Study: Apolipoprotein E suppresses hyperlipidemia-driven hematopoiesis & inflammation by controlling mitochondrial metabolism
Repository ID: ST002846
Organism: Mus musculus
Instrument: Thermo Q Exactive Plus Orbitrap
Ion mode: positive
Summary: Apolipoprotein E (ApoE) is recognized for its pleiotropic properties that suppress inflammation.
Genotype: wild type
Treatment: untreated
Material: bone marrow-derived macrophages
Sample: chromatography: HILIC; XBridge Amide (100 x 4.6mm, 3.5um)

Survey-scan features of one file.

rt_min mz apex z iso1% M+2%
3.22 348.238 1.9e5 - - -
3.25 291.253 1.2e6 - - -
3.25 244.154 1.1e6 - - -
3.25 713.444 9.2e5 - - -
3.25 296.243 8.2e5 - - -
3.25 674.504 7.7e5 - - -
3.25 732.546 7.3e5 - - -
3.25 757.469 6.2e5 - - -
3.25 718.529 5.8e5 - - -
3.25 776.571 5.7e5 - - -
3.25 334.259 5.4e5 - - -
3.25 766.558 5.3e5 - - -
3.25 244.227 5.2e5 - - -
3.25 280.212 4.9e5 - - -
3.25 225.185 4.8e5 - - -
3.25 287.258 4.5e5 - - -
3.25 101.060 4.1e5 - - -
3.25 739.459 3.9e5 - - -
3.25 344.243 3.9e5 - - -
3.25 359.164 3.8e5 - - -
3.25 273.243 3.5e5 - - -
3.25 354.264 3.5e5 - - -
3.25 278.233 3.4e5 - - -
3.25 250.178 3.2e5 - - -
3.25 211.169 3.2e5 - - -
3.25 253.180 3.2e5 - - -
3.25 290.196 2.7e5 - - -
3.25 301.237 2.7e5 - - -
3.25 355.188 2.7e5 - - -
3.25 265.084 2.7e5 - - -
3.25 229.180 2.3e5 - - -
3.25 339.214 2.3e5 - - -
3.25 260.222 2.2e5 - - -
3.25 346.222 2.0e5 - - -
3.25 335.279 1.9e5 - - -
3.25 199.133 1.8e5 - - -
3.28 268.139 8.6e5 - - -
3.28 279.217 8.1e5 - - -
3.28 230.139 6.0e5 - - -
3.28 312.165 5.2e5 - - -
